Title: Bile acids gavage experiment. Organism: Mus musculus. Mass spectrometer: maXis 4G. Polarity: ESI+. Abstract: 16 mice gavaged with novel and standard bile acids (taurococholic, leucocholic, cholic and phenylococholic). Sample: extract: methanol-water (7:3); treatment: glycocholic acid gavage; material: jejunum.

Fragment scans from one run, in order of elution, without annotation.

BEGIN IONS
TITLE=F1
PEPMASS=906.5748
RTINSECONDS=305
355.2606 22
373.2712 26
462.2643 175
463.2691 68
464.2808 999
465.2843 249
466.2790 51
480.2744 175
480.3280 29
481.2814 55
482.2910 249
483.2954 67
498.2856 80
500.3013 53
END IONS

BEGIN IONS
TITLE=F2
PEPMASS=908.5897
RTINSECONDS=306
201.1667 16
339.2711 15
462.2654 46
463.2726 18
464.2806 999
465.2844 296
466.2834 85
467.2864 21
480.2751 36
482.2925 246
483.2941 100
484.2917 27
500.3025 70
502.3139 15
END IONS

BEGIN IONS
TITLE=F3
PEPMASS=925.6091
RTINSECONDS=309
462.2666 410
463.2589 337
464.2815 999
465.2859 373
480.2772 342
481.2679 233
482.2923 631
483.2935 248
498.2891 254
499.2899 102
500.3038 342
517.3280 264
922.0131 328
923.0191 107
END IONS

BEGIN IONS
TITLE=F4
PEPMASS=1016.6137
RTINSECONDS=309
373.2704 532
391.2814 999
464.2789 262
465.2852 155
480.2731 190
482.2904 345
498.2841 425
500.3037 323
501.2997 168
516.2980 199
517.2884 231
817.5762 240
999.5922 155
1000.6169 156
END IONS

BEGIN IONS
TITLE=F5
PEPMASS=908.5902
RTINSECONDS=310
373.2722 21
462.2657 56
464.2812 999
465.2848 277
466.2837 82
467.2825 18
480.2781 63
481.2808 22
482.2914 225
483.2967 63
484.2933 19
498.2863 27
500.3034 118
501.3067 33
END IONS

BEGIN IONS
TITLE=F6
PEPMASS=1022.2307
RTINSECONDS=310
355.2634 93
356.2667 28
373.2716 484
374.2764 134
375.2775 23
391.2832 999
392.2851 288
393.2914 41
522.2834 10
799.5817 19
817.5811 529
818.5851 253
819.5854 72
820.5891 15
END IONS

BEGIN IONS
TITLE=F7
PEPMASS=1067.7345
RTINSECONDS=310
355.2591 81
373.2734 377
374.2767 92
391.2817 854
392.2867 210
464.2811 253
482.2915 767
483.2923 163
500.3029 999
501.3064 258
502.3012 122
817.5842 456
818.5829 212
908.5952 95
END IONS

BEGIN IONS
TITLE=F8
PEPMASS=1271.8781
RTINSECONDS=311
373.2714 139
391.2827 309
392.2882 77
464.2793 59
482.2939 194
483.2988 100
500.3022 999
501.3071 354
502.2986 92
817.5823 728
818.5863 398
819.5902 104
908.5959 254
909.6008 166
END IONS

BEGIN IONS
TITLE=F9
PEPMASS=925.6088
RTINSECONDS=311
462.2663 521
463.2556 263
464.2803 999
465.2816 298
480.2763 340
481.2663 192
482.2915 611
483.2946 219
498.2927 155
500.3018 399
501.3070 130
517.3264 217
922.0115 443
923.0165 144
END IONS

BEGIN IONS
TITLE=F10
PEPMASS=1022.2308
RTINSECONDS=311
355.2632 54
373.2712 341
374.2728 115
391.2821 999
392.2880 228
393.2877 48
464.2790 58
465.2800 61
482.2907 57
500.2977 99
501.3028 67
522.2814 172
817.5782 476
818.5885 195
END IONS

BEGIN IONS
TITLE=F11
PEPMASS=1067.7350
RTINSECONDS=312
373.2717 214
391.2834 459
392.2953 83
464.2791 214
482.2920 333
483.2890 178
500.3014 710
501.3079 137
502.3015 100
536.3309 79
554.3506 266
572.3572 999
573.3559 251
817.5807 242
END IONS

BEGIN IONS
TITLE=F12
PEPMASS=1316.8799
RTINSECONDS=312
464.2793 85
465.2884 40
482.2895 199
483.2925 46
498.2811 53
500.3036 999
501.3048 266
502.3050 50
817.5869 73
906.5833 42
908.5922 167
909.6011 100
999.6174 46
1000.5923 67
END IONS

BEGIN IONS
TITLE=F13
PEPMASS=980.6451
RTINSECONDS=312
182.0804 143
337.2477 188
464.2813 279
482.2912 66
500.3001 141
518.3239 999
519.3309 322
536.3375 769
537.3391 277
538.3391 69
554.3468 651
555.3474 231
572.3583 670
573.3593 267
END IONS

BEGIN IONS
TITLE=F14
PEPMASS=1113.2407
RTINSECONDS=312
373.2762 178
374.2679 101
391.2820 205
464.2822 567
465.2884 120
466.2893 89
482.2857 304
483.2930 174
498.2909 104
500.3029 999
501.3126 403
522.2814 122
818.5986 93
908.5687 102
END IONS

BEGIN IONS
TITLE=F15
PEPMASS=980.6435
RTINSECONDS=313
182.0806 141
337.2475 163
464.2819 447
465.2783 132
482.2895 260
500.3001 260
518.3284 999
519.3244 500
536.3365 830
537.3419 302
554.3429 610
555.3474 221
572.3550 672
573.3586 338
END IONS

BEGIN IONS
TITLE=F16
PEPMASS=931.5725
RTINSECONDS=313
373.2724 41
397.2693 88
464.2711 97
465.2774 60
466.2762 62
482.2819 50
486.2605 75
500.2977 43
504.2742 238
505.2779 95
520.2648 57
522.2825 999
523.2880 308
524.3079 50
END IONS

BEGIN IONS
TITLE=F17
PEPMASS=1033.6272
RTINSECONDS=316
464.2804 999
465.2838 198
466.2801 98
480.2871 74
482.2871 524
483.2969 179
498.2846 69
500.3026 906
501.3057 241
502.2932 96
517.3264 105
522.2842 319
999.5992 129
1000.6050 73
END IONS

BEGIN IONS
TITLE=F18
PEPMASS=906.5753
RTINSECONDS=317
339.2620 14
353.2418 15
462.2686 17
464.2821 999
465.2846 240
466.2806 51
467.2838 19
480.2747 18
482.2925 272
483.2968 84
484.2913 26
500.3045 214
501.3048 56
502.2914 11
END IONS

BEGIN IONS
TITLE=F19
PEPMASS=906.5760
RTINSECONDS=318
339.2643 15
340.2694 23
462.2653 27
464.2802 999
465.2838 290
466.2813 69
480.2915 18
482.2912 262
483.2971 47
484.2891 16
498.2848 18
500.3040 196
501.3042 67
502.2956 15
END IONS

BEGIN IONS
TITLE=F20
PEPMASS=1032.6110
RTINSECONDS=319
464.2776 523
482.2929 304
484.3001 114
500.3011 999
501.3030 290
516.2976 129
522.2851 163
530.2473 129
952.6404 98
953.6434 115
999.6046 258
1000.6180 111
1001.6002 115
1032.6129 157
END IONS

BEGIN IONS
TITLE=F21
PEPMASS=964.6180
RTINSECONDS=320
339.2588 31
464.2815 999
465.2853 266
466.2771 99
480.2745 41
482.2927 334
483.2896 105
484.2941 53
500.2215 36
500.3018 481
501.3100 168
502.3063 52
522.2798 48
523.2834 32
END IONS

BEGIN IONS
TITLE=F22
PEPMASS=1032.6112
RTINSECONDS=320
464.2819 312
465.2814 108
482.2900 247
498.2939 102
500.3015 999
501.3062 381
502.2997 123
517.3256 111
522.2787 245
531.2496 91
952.6400 120
953.6523 91
999.6355 93
1000.6068 134
END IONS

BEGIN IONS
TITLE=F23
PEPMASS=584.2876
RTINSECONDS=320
131.0402 41
135.1170 83
167.1057 58
179.1089 68
243.2100 999
244.2135 152
253.1934 41
268.1175 44
271.2047 59
289.2146 155
357.2751 62
519.1978 42
538.2424 41
540.2467 50
END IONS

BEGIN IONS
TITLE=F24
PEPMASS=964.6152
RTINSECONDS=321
464.2806 999
465.2825 238
466.2835 93
482.2930 326
483.2956 139
500.3026 588
501.3115 191
502.3001 166
522.2846 288
538.2692 118
554.2202 107
555.2981 87
556.3196 121
574.2482 88
END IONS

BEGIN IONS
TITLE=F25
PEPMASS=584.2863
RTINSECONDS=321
95.0883 78
107.0877 63
141.0146 62
148.0044 84
159.1134 65
173.1315 84
187.1475 105
243.2106 999
244.2107 465
289.2124 301
290.2206 91
299.1307 76
357.2688 74
584.2829 91
END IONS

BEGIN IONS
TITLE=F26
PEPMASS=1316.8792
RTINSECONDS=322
373.2679 26
464.2834 103
465.2843 28
482.2907 185
483.2926 65
498.3020 21
500.3017 999
501.3076 284
502.3055 77
817.5891 22
908.5902 352
909.5951 207
910.5978 88
911.5995 29
END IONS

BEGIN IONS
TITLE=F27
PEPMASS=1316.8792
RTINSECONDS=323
373.2715 27
464.2824 94
482.2927 161
483.2951 51
498.2879 22
498.3406 32
500.3028 999
501.3073 223
502.3025 73
817.5768 33
908.5928 459
909.5950 174
910.5978 77
911.5897 22
END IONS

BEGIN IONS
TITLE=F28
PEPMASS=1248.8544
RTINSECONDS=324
426.3193 564
427.3225 486
428.3254 169
431.2747 294
817.5809 288
818.5851 735
819.5880 603
820.5925 226
834.6083 141
835.6116 384
836.6149 319
839.5633 999
840.5673 566
841.5704 162
END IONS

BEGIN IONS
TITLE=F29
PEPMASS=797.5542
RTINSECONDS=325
245.1512 30
319.2377 19
337.2471 45
338.2506 20
353.2456 28
355.2602 999
356.2648 210
357.2738 21
371.2574 36
373.2716 584
374.2755 162
375.2735 27
389.2684 48
391.2863 25
END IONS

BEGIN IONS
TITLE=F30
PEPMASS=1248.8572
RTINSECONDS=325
373.2710 159
426.3182 651
427.3221 546
428.3253 200
431.2737 383
817.5798 292
818.5818 742
819.5853 594
820.5883 194
835.6089 293
836.6121 261
839.5612 999
840.5647 580
841.5668 157
END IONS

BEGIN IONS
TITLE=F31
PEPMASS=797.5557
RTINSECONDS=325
213.1644 18
227.1316 14
245.1538 36
319.2424 14
337.2495 52
353.2443 17
355.2610 999
356.2650 180
357.2625 13
371.2668 13
373.2702 500
374.2764 107
389.2647 53
391.2762 30
END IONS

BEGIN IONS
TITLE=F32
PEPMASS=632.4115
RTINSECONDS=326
159.1172 51
227.1760 38
337.2440 66
338.2639 70
355.2595 999
356.2669 169
373.2729 354
374.2726 145
419.2595 35
428.7712 42
465.2601 135
466.2493 34
483.2559 35
614.4071 35
END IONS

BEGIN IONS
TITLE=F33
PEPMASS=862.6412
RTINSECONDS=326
259.1682 40
355.2638 154
356.2653 76
373.2744 67
403.2162 37
439.3121 38
454.2326 45
454.3514 999
455.3546 363
456.3485 85
464.2878 112
500.3092 76
592.2782 41
674.3365 41
END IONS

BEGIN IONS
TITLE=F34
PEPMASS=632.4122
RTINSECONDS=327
180.0977 51
337.2435 41
355.2607 999
356.2645 271
373.2242 36
373.2715 425
374.2715 39
431.2887 68
447.2409 78
465.2579 124
483.2687 61
614.3972 42
623.8941 38
632.4141 67
END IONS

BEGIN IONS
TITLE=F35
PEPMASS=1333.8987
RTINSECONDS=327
498.2879 190
500.2972 999
501.3046 382
502.3098 166
516.2998 340
517.3296 684
518.3423 218
522.2869 315
817.5845 255
908.5909 633
909.6069 310
924.5873 244
925.6029 219
930.5694 241
END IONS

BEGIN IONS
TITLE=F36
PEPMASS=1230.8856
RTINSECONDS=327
355.2608 166
356.2639 112
373.2714 674
374.2751 361
375.2780 87
391.2823 76
392.2857 41
799.5692 76
800.5747 125
801.5803 64
817.5803 612
818.5838 999
819.5875 490
820.5916 118
END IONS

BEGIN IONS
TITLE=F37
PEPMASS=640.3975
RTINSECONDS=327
187.1480 43
228.1784 55
245.1510 44
337.2607 63
355.2121 36
355.2597 999
356.2623 274
373.2730 482
374.2729 93
391.2889 44
414.3141 43
427.3383 37
431.3161 51
444.1942 36
END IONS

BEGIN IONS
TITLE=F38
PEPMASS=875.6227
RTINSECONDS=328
355.2606 578
356.2637 288
373.2708 698
374.2741 307
395.2921 97
413.3025 822
414.3062 375
415.3180 74
430.3139 95
431.3150 999
432.3172 610
433.3217 87
470.3504 359
875.6182 90
END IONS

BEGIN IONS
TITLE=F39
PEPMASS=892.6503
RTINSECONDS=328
355.2610 205
373.2729 147
413.3031 452
414.3043 111
431.2734 134
431.3140 531
432.3105 251
449.3268 121
464.2801 230
465.2829 108
468.3118 128
482.3434 134
484.3629 999
485.3662 322
END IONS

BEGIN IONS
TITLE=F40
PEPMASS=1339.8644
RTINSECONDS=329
373.2686 67
500.2979 159
501.3146 96
502.2999 90
518.3349 125
522.2879 999
523.2888 283
839.5718 502
840.5640 133
908.5922 74
909.5854 79
930.5718 557
931.5795 346
932.5684 124
END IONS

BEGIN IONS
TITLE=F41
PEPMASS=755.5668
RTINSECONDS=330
243.2083 61
261.0923 51
261.2213 210
279.2308 999
280.2346 296
293.2451 113
297.2413 593
298.2511 76
311.2597 227
329.2695 229
345.0394 71
347.2805 237
355.2649 136
583.2527 52
END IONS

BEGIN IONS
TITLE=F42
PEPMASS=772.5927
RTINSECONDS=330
261.2214 109
279.2297 899
280.2371 199
293.2462 98
297.2398 999
298.2417 205
311.2543 141
329.2661 642
330.2699 135
347.2784 833
355.2603 189
356.2645 117
369.2585 95
373.2673 175
END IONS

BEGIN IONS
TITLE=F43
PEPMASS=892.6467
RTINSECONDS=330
355.2588 245
373.2741 692
374.2759 128
413.3050 425
431.2762 296
431.3116 712
432.3185 276
449.3261 193
464.2784 522
467.3343 152
482.2847 162
482.3472 207
484.3614 999
485.3662 384
END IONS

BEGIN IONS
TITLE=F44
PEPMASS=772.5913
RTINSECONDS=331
261.2226 139
279.2313 999
297.2386 695
298.2447 157
309.2395 92
311.2583 192
329.2666 524
330.2706 177
347.2763 719
348.2805 157
355.2624 373
367.2474 238
369.2546 180
373.2717 243
END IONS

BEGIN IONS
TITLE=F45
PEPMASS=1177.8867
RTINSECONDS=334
189.1620 10
204.0859 11
339.2611 21
340.2680 11
357.2763 999
358.2793 296
359.2838 32
373.2745 17
375.2876 201
376.2917 75
464.2734 12
749.5668 20
786.6005 11
END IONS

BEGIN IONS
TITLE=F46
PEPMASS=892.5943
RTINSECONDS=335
208.0642 16
357.2743 17
462.2603 19
464.2804 999
465.2845 268
466.2798 80
480.2769 28
482.2928 252
483.2886 59
484.3044 27
498.2918 23
500.3008 243
501.3032 76
502.3010 18
END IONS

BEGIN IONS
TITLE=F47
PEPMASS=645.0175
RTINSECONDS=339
215.1437 58
243.1294 71
397.3079 107
415.2170 47
415.3177 999
416.3195 276
417.3305 98
431.3055 55
433.3245 91
434.3385 47
451.3365 49
467.3067 55
469.3294 59
473.3185 55
END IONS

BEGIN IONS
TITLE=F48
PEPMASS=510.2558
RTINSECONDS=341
121.1002 117
124.9999 81
138.0540 235
145.1024 79
184.0697 255
227.1767 74
251.1368 173
254.1142 132
299.1317 74
300.1192 269
367.1979 115
413.2014 684
414.1971 85
510.2586 999
END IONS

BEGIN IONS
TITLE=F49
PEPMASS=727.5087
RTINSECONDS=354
86.0969 54
124.0812 51
128.0544 55
130.0996 53
229.0728 48
266.1782 50
333.1481 54
335.2184 100
337.2323 999
338.2336 208
367.2434 63
548.1833 50
555.2764 54
595.2795 54
END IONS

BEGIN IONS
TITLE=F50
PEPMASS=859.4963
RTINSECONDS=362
104.1057 11
129.1009 11
184.0711 21
263.2369 21
318.1337 16
408.2155 11
437.1925 999
438.1935 289
439.1933 35
444.3684 12
468.3061 128
469.3149 42
490.2938 46
491.2942 20
END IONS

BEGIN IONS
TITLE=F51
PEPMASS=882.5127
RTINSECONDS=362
104.1080 117
184.0741 196
185.0764 24
335.2606 18
437.1949 21
438.1970 18
450.2930 65
451.2943 25
468.3071 999
469.3140 203
470.3149 48
471.3192 23
490.2900 138
491.2896 49
END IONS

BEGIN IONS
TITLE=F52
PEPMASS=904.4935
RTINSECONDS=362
104.1088 140
165.0938 21
191.1292 17
215.1426 20
431.2173 106
432.2172 32
437.1840 28
464.2756 18
490.2159 43
490.2891 999
491.2943 212
492.2844 29
492.3188 37
590.8864 18
END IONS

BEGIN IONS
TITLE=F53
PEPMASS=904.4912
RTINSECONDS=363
104.1092 211
151.1129 62
184.0739 70
229.1493 54
311.2475 48
431.2167 210
432.2271 49
437.1847 144
468.3050 80
490.2210 98
490.2887 999
491.2900 245
492.3116 59
498.2778 56
END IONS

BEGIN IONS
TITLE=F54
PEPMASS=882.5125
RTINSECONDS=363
184.0721 227
245.0835 64
284.1602 69
437.2033 140
450.2724 59
468.2206 68
468.3091 999
469.3143 123
476.2862 73
477.2689 58
481.2344 62
490.2905 188
564.3030 72
565.3051 81
END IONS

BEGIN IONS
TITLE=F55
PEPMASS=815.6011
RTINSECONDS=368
213.1635 22
259.1663 21
319.2412 24
337.2495 96
357.2762 51
358.2778 24
369.2760 999
370.2803 291
371.2830 59
387.2860 780
388.2896 148
389.2918 35
393.2596 47
405.2960 64
END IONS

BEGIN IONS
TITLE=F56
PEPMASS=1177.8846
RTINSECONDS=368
339.2672 36
357.2769 999
358.2801 279
359.2864 27
375.2870 405
376.2880 117
377.2912 16
393.2990 48
518.3241 16
749.5757 29
767.5880 17
785.5890 117
786.5914 68
787.5988 21
END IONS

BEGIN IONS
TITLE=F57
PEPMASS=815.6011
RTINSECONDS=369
184.0756 29
318.2978 19
319.2377 32
337.2498 107
357.2752 73
369.2767 999
370.2786 205
371.2839 35
387.2876 679
388.2937 155
389.2945 21
391.2397 18
393.2611 81
405.2972 51
END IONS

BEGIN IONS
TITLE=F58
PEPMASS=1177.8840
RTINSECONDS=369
318.3018 24
339.2660 19
357.2768 999
358.2815 299
359.2861 32
375.2883 398
376.2910 128
377.2987 18
393.2985 47
519.3271 20
749.5709 25
785.5995 187
786.5966 57
787.6028 20
END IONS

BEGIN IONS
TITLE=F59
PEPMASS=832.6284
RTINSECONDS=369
299.2555 55
337.2490 73
369.2775 730
370.2801 200
387.2874 999
388.2897 276
405.2988 137
406.3028 57
423.3069 65
440.2773 149
440.3364 274
441.3414 106
445.2878 91
518.3221 65
END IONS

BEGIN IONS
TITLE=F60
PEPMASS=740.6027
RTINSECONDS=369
120.0833 11
282.2778 50
300.2884 104
301.2908 14
318.2991 999
319.2597 12
319.3019 191
320.3025 23
518.3288 13
END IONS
